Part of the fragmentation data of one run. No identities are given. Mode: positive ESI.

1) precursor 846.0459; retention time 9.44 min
163.0714  85
226.9503  76
233.1175  76
313.2293  85
362.9226  68
371.2256  59
378.8977  100
385.2255  56
420.8977  56
424.9078  58
430.9254  61
439.1457  64
443.9005  53
457.1192  64
480.7861  85
481.5674  56
490.1152  59
536.8088  77
541.3599  58
570.4250  53
574.1854  56
592.8194  53
750.2414  68
757.4747  62
796.7317  56
807.3255  79
813.5565  61
832.7432  58

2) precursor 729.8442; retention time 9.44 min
119.0848  76
184.9077  58
200.9624  69
205.1411  58
208.0727  75
226.9527  91
227.9502  67
280.0549  63
320.8499  58
383.1312  67
384.8468  75
397.3439  66
434.7961  67
439.2332  57
442.8741  67
456.8358  95
472.8913  57
506.3166  64
522.8451  57
549.3615  63
571.4948  75
591.2363  63
626.4449  55
685.4186  57
702.8731  64
715.5215  94
726.5148  58
727.5006  100

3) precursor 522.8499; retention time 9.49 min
111.0436  20
133.0996  30
167.0025  24
185.8872  41
226.9529  39
243.1697  23
251.1021  25
252.8840  23
270.3088  100
271.3173  23
288.9211  23
320.8571  34
367.8896  22
371.1762  22
385.2343  26
389.9532  35
397.0857  23
443.1792  25
449.2527  25
460.1697  23
474.9310  23
479.2658  31
481.2787  41
486.7198  27
513.7440  25
516.3630  31
520.4041  36
520.5939  40

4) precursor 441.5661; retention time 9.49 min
138.1018  77
200.9363  85
226.9519  77
293.0518  74
306.9082  75
334.8127  75
357.1495  74
371.1538  96
372.0536  75
416.9428  100
418.7527  72
439.3416  51

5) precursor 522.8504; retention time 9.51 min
135.0787  52
144.0762  57
173.1285  44
226.9547  49
238.1106  52
270.3134  58
271.3129  54
283.1865  47
288.9243  50
317.9028  48
346.7943  48
368.1070  55
388.8465  100
452.2899  54
459.0305  49
460.5195  50
461.3867  47
475.8078  48
479.2750  55
479.9740  59
481.2609  64
489.8060  60
498.4930  58
504.7274  49
519.7231  45
520.3947  54
520.5748  45
521.0894  63

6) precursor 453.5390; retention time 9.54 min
169.0607  95
213.0906  87
217.9307  76
230.1645  93
237.2395  82
275.8878  71
288.9142  87
312.2858  69
320.8534  60
324.2228  82
332.8200  73
349.6874  82
354.2449  65
375.3037  67
385.1831  78
387.2337  93
388.8341  75
415.2502  73
415.8423  80
435.3184  100
451.2940  96
451.7909  73

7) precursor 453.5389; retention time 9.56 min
82.1024  42
172.1147  44
226.9460  45
229.0736  48
238.0929  42
241.1758  48
252.8714  43
260.9914  45
318.9249  42
342.9560  47
343.2066  52
371.1597  41
383.8719  43
385.1784  56
385.2514  100
386.2341  41
407.1252  44
410.8877  51
410.9199  47
413.2667  64
428.4922  52
429.2257  55

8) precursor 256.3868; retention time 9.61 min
105.1402  59
140.0424  59
143.1203  73
166.1680  100
177.0437  76
190.9713  73
192.1583  59
193.8999  61
216.8923  76
223.1237  75
238.2522  88
252.9819  70

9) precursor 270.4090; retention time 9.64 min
97.0963  79
159.1591  87
191.1198  100
191.9652  68
200.9843  85
219.0986  94
232.9867  79
268.1612  83
268.2672  96

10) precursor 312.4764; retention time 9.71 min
146.9998  51
160.8124  64
188.8815  100
195.1734  59
261.2093  64
270.2880  57
286.0498  54
286.7064  69
289.8652  61
296.2656  53
304.9208  50
310.1234  56
310.1799  59
310.3087  69
310.3511  54

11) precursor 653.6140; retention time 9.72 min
158.9636  32
214.9418  27
336.8508  30
343.0619  35
362.9447  32
395.9007  38
421.2533  41
422.2426  84
465.2256  34
493.2247  36
503.2417  35
505.2505  29
508.2803  51
535.2678  67
537.2399  37
543.3607  26
551.2624  30
552.2728  78
553.2841  57
561.2382  33
562.2413  39
573.3693  25
579.2568  100
609.3063  40
620.4047  47
620.8998  45
636.2838  25
636.3281  27

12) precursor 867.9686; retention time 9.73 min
125.0974  19
226.9538  60
277.1785  18
281.1647  18
303.1895  37
303.2523  20
358.9457  21
365.1205  23
450.2067  26
451.2332  26
469.2868  25
472.9387  18
603.4182  48
628.8773  19
661.4268  35
678.4299  28
689.4614  25
690.4789  18
691.4697  18
692.4351  24
707.4326  49
708.4438  20
721.4786  28
743.4819  19
821.4990  100
822.5059  41
849.5163  29
852.6819  19

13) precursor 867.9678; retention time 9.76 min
199.0937  15
211.0540  15
288.9214  16
303.1920  31
312.0050  16
320.8649  17
333.1587  16
353.1976  18
405.1920  16
469.2250  15
508.4250  15
603.3742  16
603.4205  29
609.2634  15
661.4544  32
662.4824  16
677.4207  19
693.2999  15
707.4294  36
708.4382  19
735.4515  22
736.4609  20
787.5197  16
821.5013  100
822.4301  16
822.5070  69
823.5079  27
849.5262  18

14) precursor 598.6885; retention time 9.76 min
226.9511  53
294.9389  56
313.3279  69
314.2761  81
326.0244  77
330.9031  59
356.8342  66
395.0983  89
405.0959  66
430.9151  73
438.3341  63
457.2256  56
481.4059  66
487.3397  55
553.3890  80
556.1119  56
580.1322  72
595.3900  78
595.4482  59
595.9242  58
596.1136  83
596.3469  63
596.3887  100
596.4343  66
596.5947  81

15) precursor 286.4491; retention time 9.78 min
142.9134  31
148.9365  31
218.9280  28
220.9332  100
243.9123  27
246.2922  41
260.2365  28
268.3008  30
273.0238  35
284.2844  19
284.3342  30

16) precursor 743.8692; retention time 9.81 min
135.0490  20
173.8445  20
190.1257  23
200.9465  46
211.0484  23
221.0916  21
226.9478  19
255.1135  20
288.9204  19
305.1825  19
329.0749  19
329.3023  22
332.8286  18
385.2260  25
433.2546  18
470.8950  19
472.8963  19
505.3159  40
597.8207  22
605.3770  19
629.2078  18
708.4822  23
714.0488  19
729.5336  19
740.4756  34
740.8488  18
741.3742  21
741.4891  100

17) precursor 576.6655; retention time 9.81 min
161.1285  86
226.9491  68
232.1345  82
239.9109  52
280.0652  58
281.9899  61
289.9204  54
303.8942  55
304.0469  76
366.1447  56
371.1685  68
373.1607  62
380.7868  68
439.2474  62
440.8085  55
449.1273  54
495.5756  52
510.8719  69
533.0547  54
540.3481  72
565.3880  100
566.4029  55
573.3378  52
573.3970  55
573.6332  65
573.9209  72
574.4111  61
574.4771  83

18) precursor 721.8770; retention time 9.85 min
115.1145  4
125.0952  4
147.1151  5
151.1360  4
157.0991  4
159.1124  5
179.1066  5
182.1259  4
226.9456  9
253.1591  4
289.1713  4
290.1774  5
310.2605  5
362.9194  4
529.4215  5
595.4527  4
631.4664  6
649.4814  6
667.4855  6
685.5043  20
686.5038  7
687.5100  9
703.5137  100
704.5175  54
705.5226  15
706.5267  6
707.5068  5
719.8198  4

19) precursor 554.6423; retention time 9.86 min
97.0238  52
144.0788  69
226.9446  44
243.0582  52
386.2570  72
389.1092  48
417.7845  56
419.2459  58
488.7284  41
489.3004  44
511.9419  45
517.1007  51
520.0822  57
524.8760  52
543.3732  47
551.3557  45
551.6368  36
551.8978  100
552.3682  47
552.4076  84

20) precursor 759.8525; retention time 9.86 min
113.0614  34
161.9780  34
200.9477  39
226.9529  88
231.1378  37
269.8633  43
288.9163  43
322.2377  40
336.9207  37
394.2916  35
456.5406  42
485.7988  34
487.8886  34
488.7724  34
489.2608  46
514.7460  39
572.8224  38
626.7683  34
626.8630  36
706.2107  36
717.8329  38
742.4839  41
756.4943  38
756.5381  34
757.4835  100
757.5814  52
757.7974  39
758.0306  35

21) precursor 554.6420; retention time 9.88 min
133.0847  35
226.9479  67
228.9585  37
254.1411  80
264.9271  39
276.1588  35
288.9208  40
386.2839  43
415.8909  33
422.8799  35
430.9079  54
463.5690  34
470.9323  40
488.8729  35
524.3648  54
536.9973  39
539.3284  36
543.3839  35
543.8694  63
544.3748  34
550.9052  40
551.3289  50
551.3976  53
551.9033  100
552.3035  42
552.3514  70
552.3870  63
552.8684  42

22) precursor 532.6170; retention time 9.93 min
133.0832  45
158.9639  65
169.9801  43
210.1177  42
226.9495  61
232.1274  46
254.1376  42
263.1192  42
264.9291  44
295.1874  40
314.7762  46
314.8362  46
330.9965  52
345.2208  47
362.9213  39
399.2130  38
430.9045  44
449.1633  39
453.7758  58
473.5738  39
488.9163  46
492.2790  46
499.8527  45
521.3501  46
529.3860  73
529.8770  77
530.3797  100
530.8811  44

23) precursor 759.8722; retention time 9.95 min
111.0289  83
158.9582  59
184.8804  65
216.9203  52
226.0833  62
295.1537  52
310.9334  73
352.8173  59
371.1598  100
391.6760  80
430.9159  54
456.7740  90
461.3355  59
474.8874  55
492.8659  59
522.6010  79
533.3105  55
556.8782  77
593.7830  55
598.3494  58
602.4351  62
621.6721  70
642.4111  54
671.4224  54
687.3963  56
740.4969  73
757.5193  55
757.7966  59

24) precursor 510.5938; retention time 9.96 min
160.9639  6
204.0252  7
232.1187  7
238.9066  6
239.1035  8
242.9184  7
256.2614  6
283.1732  6
319.2191  5
371.1634  8
378.9049  5
425.8387  5
439.1431  6
442.3459  8
453.7830  10
461.8956  5
470.3800  5
492.5535  5
502.1917  6
507.3058  6
507.3407  9
507.8258  12
508.3459  7
508.5792  100

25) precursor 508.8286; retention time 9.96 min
124.0490  41
188.1003  100
197.1661  46
219.0660  45
223.7766  42
226.9458  36
252.8772  40
254.2840  34
256.2550  45
256.2980  34
306.8977  36
330.2427  35
371.1581  29
373.2097  40
388.9439  50
392.8977  37
413.2697  42
439.1468  42
442.1534  36
452.4636  56
453.7893  34
465.0655  39
471.3126  42
476.4063  36
492.5535  37
506.5733  29
507.3169  27

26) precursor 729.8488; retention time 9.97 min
158.9632  50
174.9424  37
184.8855  35
226.9578  34
236.9270  38
252.9120  50
253.8748  41
254.8681  47
329.3050  43
335.1950  39
362.9183  40
387.2231  35
390.8888  42
456.8463  42
465.2200  37
466.5170  36
498.9129  38
502.3612  39
594.8113  64
599.4061  62
685.4386  81
686.4361  39
687.4382  37
707.3737  37
727.4631  100
727.4815  47
727.9441  35
728.0184  71

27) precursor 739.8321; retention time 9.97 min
129.0538  68
133.0972  64
154.0916  59
158.9596  62
211.1432  64
213.1400  56
217.1530  60
226.9480  100
294.0642  59
311.1861  58
334.8163  56
362.9279  64
429.3360  74
498.9019  62
500.5121  78
502.8563  77
509.2392  58
510.4163  59
537.9222  67
605.3686  59
631.4056  77
657.1656  63
676.0552  74
701.5380  62
708.4431  70
721.4583  75
736.4576  66
737.1360  66

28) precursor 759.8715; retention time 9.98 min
156.0570  58
158.9662  100
211.1583  56
226.9478  67
260.2399  58
286.8152  58
301.2085  69
318.9641  67
388.3057  56
388.8470  56
454.2994  80
465.2222  56
489.8957  61
492.8818  78
522.5865  59
523.5967  81
556.8682  67
561.4019  58
581.5235  69
604.3381  69
608.2724  66
647.3621  87
663.8102  61
698.9075  58
720.1712  56
755.4695  69
756.4813  100
757.3881  70

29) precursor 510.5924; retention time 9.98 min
226.9603  6
232.1315  5
254.1388  5
256.2617  6
256.3067  6
265.9492  6
273.1358  6
276.1497  7
287.3141  7
306.8904  6
333.1845  8
398.3843  6
441.3183  5
443.2600  6
454.1213  7
462.3204  6
464.5478  6
479.3960  5
489.8164  6
499.4146  5
507.3237  11
507.4409  5
507.5851  5
507.8710  7
508.3826  5
508.4390  8
508.5816  100
508.8680  7

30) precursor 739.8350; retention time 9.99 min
159.9662  47
160.0896  38
226.9569  51
247.2113  42
259.2073  39
272.2060  51
321.1427  45
330.2419  79
333.2063  42
362.9218  40
362.9914  47
390.1979  53
432.9109  44
441.9246  59
446.3192  44
486.2822  39
495.5801  42
505.3170  40
507.2893  40
507.3700  43
548.1642  49
554.3683  42
600.4752  48
601.2263  62
701.6455  51
703.5389  44
736.4959  79
737.4462  100

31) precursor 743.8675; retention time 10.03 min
128.9525  11
142.9397  8
200.9503  21
203.0408  8
226.9487  9
270.9764  9
286.2461  11
312.2937  9
336.9251  8
389.0865  8
395.3045  9
408.8617  12
415.0487  8
430.9096  12
433.2589  8
439.8608  8
446.3571  9
474.9323  10
494.5708  8
544.3696  8
550.2114  10
556.9059  10
600.4344  10
674.7542  8
708.9612  9
724.6208  8
740.4813  44
741.4888  100

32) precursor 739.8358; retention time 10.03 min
158.9621  84
162.9039  36
226.9511  64
233.1786  40
262.9368  48
271.2287  39
288.9139  38
305.1721  32
336.9981  39
341.3699  44
361.1991  44
362.9270  47
411.4810  39
430.9137  100
430.9757  33
433.2547  37
508.8278  39
583.3965  38
599.4310  32
600.4312  39
601.3289  53
606.3895  39
629.3777  42
653.3375  44
714.9852  39
726.4056  32
736.4874  85
737.4719  36

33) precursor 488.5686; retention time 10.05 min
129.0474  63
158.9637  67
186.0190  57
226.9525  57
276.1564  100
303.0693  59
351.7038  63
353.1120  63
373.3107  59
424.8878  62
477.3332  59
477.8506  63
485.1289  63
485.3117  49
485.3802  57

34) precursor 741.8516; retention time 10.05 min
117.0247  22
159.1067  30
182.8923  28
191.1339  24
226.9448  37
242.9235  22
243.1735  24
252.8747  22
270.9861  22
273.1786  22
288.9252  29
362.9269  23
391.2244  25
403.1324  23
415.0324  27
421.0943  23
429.2177  23
437.9265  22
446.8153  22
469.8378  23
536.9161  23
601.7875  29
602.1976  25
602.8716  29
709.4624  26
735.0706  24
736.2633  24
739.4771  100

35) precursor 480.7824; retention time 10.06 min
242.2899  64
249.9878  70
256.2940  66
318.1544  62
348.7992  79
433.8015  73
445.7939  84
465.3888  68
473.7231  100
478.2726  73
478.4860  66
479.0606  62

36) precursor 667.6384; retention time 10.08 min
158.9606  33
226.9489  80
407.2137  32
422.2500  56
423.2434  51
449.2714  29
465.2232  45
492.2111  30
502.2249  29
503.2429  54
504.2488  34
521.2900  52
522.2988  27
523.2885  27
549.2860  100
550.2885  63
551.2759  28
565.2757  51
566.2898  89
567.2894  50
575.2514  44
576.2722  48
593.2828  39
599.4234  53
600.4310  31
649.2974  59
650.3016  29
665.4396  32

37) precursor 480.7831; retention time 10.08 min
77.0932  51
174.9345  61
242.2810  100
345.1253  55
347.8773  52
405.0832  66
435.2146  58

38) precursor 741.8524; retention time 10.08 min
200.9549  85
252.8709  34
264.9208  34
270.9854  46
294.9366  35
297.0574  33
306.9047  33
311.2845  33
389.2046  41
398.2403  40
431.9580  32
447.2853  32
466.8867  41
472.9006  41
474.9525  45
538.2202  38
555.2245  38
555.3417  33
577.1063  32
598.7195  32
605.3542  64
605.8734  32
606.3975  33
611.4155  41
629.3646  50
738.4532  35
739.4720  100
739.6828  35

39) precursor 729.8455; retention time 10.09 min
158.9658  30
174.9319  24
216.9126  21
226.0774  22
261.9078  23
288.9176  22
292.9703  21
320.8612  42
353.2756  22
354.8931  23
362.9208  29
374.2675  21
391.2097  39
420.0077  30
430.9223  22
463.1752  24
522.7261  29
524.8403  21
525.8241  37
528.8307  27
603.3416  26
618.7584  22
686.4353  25
710.5208  23
727.4627  100
727.5107  40
728.0110  45
728.1688  24

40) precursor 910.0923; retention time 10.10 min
174.9344  31
200.0290  31
224.1368  43
226.9512  100
246.1105  40
294.9338  41
322.8805  31
362.9357  45
369.1958  31
375.1648  35
430.9246  30
486.6844  32
488.8509  29
493.2469  31
494.5602  36
494.8435  31
523.6406  31
567.2396  37
620.6602  31
621.7810  32
634.8727  31
636.1124  29
692.8165  32
767.5390  38
771.7840  36
827.2443  30
837.2322  36
882.8246  31

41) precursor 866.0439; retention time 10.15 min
154.1288  37
158.9608  24
200.9561  34
220.9254  28
226.9515  100
229.0069  22
239.9782  27
245.0662  22
253.7577  37
283.0863  25
321.8573  34
336.9315  22
388.8265  25
388.8621  25
390.9520  22
401.2361  25
456.8593  36
464.1951  22
624.7820  22
635.8972  21
673.4557  25
728.7914  30
729.8508  22
768.2565  23
769.1226  23
855.8045  29
861.6412  24
863.7275  24

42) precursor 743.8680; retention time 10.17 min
129.9800  8
158.9595  10
200.9616  10
226.9518  9
227.9571  10
242.9184  8
260.2520  8
268.7721  7
280.8875  8
312.8310  7
331.2324  7
337.8414  7
362.9297  10
363.9236  8
385.0063  10
404.9631  7
469.9098  7
500.3474  7
522.5941  7
535.8639  9
678.4890  7
678.8830  7
705.4594  7
723.5157  8
725.5004  7
740.4809  20
741.2855  8
741.4895  100

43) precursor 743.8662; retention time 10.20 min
118.1204  20
148.1215  17
150.0944  22
186.0837  20
200.9502  25
226.9448  36
227.9452  18
288.0357  19
288.9211  18
332.1530  20
357.8945  18
362.9109  21
371.1984  19
381.3064  21
402.2690  18
443.9211  17
469.9338  18
472.8130  18
475.3301  17
479.0682  19
544.6421  19
605.3546  18
651.7906  18
680.5433  20
686.5101  26
725.4763  21
740.4694  41
741.4888  100

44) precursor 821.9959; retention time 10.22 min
158.9586  27
183.1749  26
200.9479  40
213.0243  25
226.9506  100
233.2148  32
242.9189  29
268.9687  24
271.1006  31
298.2320  27
344.8784  32
362.9251  29
414.7889  26
430.9119  40
455.4151  28
491.3409  26
536.7635  25
601.4746  25
618.7943  25
644.4869  27
684.1255  29
777.4290  25
817.6540  25
818.5988  27
819.4968  25
819.5668  40
820.4921  37
821.9961  34

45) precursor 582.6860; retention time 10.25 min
97.0652  33
117.0979  28
133.0839  48
183.0889  27
184.8837  31
214.1528  54
227.9521  29
265.9652  27
301.2086  29
301.7284  30
308.8868  33
330.7375  28
362.9219  37
430.9146  31
431.7402  31
447.8978  30
453.8967  33
493.5447  27
504.3269  33
536.5520  36
546.9026  28
565.4327  30
579.3425  29
579.3957  29
579.9141  29
580.3981  34
580.6381  100
581.0487  36

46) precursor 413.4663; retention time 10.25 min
119.0698  31
156.9880  27
192.7853  25
215.1323  22
225.0709  35
263.1239  38
268.0756  30
275.0861  27
297.8545  23
301.1418  61
309.1651  25
323.8548  30
324.8941  23
327.2079  23
344.1382  23
348.9740  25
359.1048  24
365.3951  21
371.1577  79
373.1532  21
377.2308  30
381.3307  22
410.4745  100
411.2994  26
411.3358  24
411.4728  74

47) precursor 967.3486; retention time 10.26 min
158.9612  7
174.0361  8
226.9476  19
227.9548  6
228.9563  7
355.1157  7
363.9284  7
420.7882  8
426.2466  7
456.8434  6
494.5647  100
495.3009  71
495.5685  43
496.3018  14
496.5704  11
564.9738  8
609.6179  7
728.1924  7
767.5858  7
786.5271  7
810.7792  8
830.0595  7
864.3555  7
905.2569  6
919.4426  6
921.2637  6
963.8948  8
965.6191  7

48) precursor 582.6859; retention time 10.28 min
108.0762  81
112.0801  54
131.0853  70
143.0302  60
144.0051  69
158.9689  56
182.9786  57
199.1443  60
226.9506  69
243.9500  53
255.1551  71
285.1129  64
362.9265  74
376.8872  50
378.8986  70
413.2590  44
444.8642  100
445.0510  59
446.8998  60
447.9184  54
562.0599  59
562.5034  61
579.3420  46
579.9129  63
580.3922  76
580.4513  34
580.6031  61

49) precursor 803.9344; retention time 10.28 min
101.0275  4
149.1311  4
190.0161  4
226.9495  12
239.2367  6
249.2242  4
301.1429  11
301.1777  4
315.1981  4
382.1162  4
409.9570  4
410.4738  6
413.2670  100
414.2679  30
414.8098  4
415.1496  4
417.2856  4
431.2734  7
431.9265  4
498.9142  6
502.8225  4
527.2780  4
681.4163  4
682.4223  5
739.4724  9
748.7015  4
761.4976  6
784.4141  4

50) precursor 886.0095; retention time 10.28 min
226.9478  10
228.8902  7
313.6985  10
354.9019  8
362.9244  10
363.9249  8
410.4684  7
411.4773  8
413.2722  18
414.2647  9
481.2410  8
494.5633  100
495.2997  81
495.5699  48
496.3073  26
496.5757  11
497.3030  15
497.5729  10
498.3064  7
531.2468  7
596.8778  8
610.1932  8
785.8525  8
791.3564  8
795.3243  7
861.1942  11
882.7810  8
883.7153  12

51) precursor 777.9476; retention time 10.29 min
158.9638  59
200.9454  67
221.2101  66
226.9459  100
249.1079  66
291.2299  56
305.9097  59
362.9272  56
371.1646  60
422.9586  60
430.9222  63
490.1207  57
498.9261  57
510.2429  51
528.6816  59
573.1954  54
578.8353  70
580.3491  53
582.8828  56
609.1959  60
693.8358  51
706.3818  56
708.8854  60
711.1169  67
745.5090  57
775.5028  63
776.0328  69
776.4264  63

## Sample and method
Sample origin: Cyanobacteria
Mass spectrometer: maXis
Preparation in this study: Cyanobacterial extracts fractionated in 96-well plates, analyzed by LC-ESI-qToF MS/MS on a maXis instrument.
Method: LC-ESI-qToF MS/MS, maXis
Title: Cyanobacteria
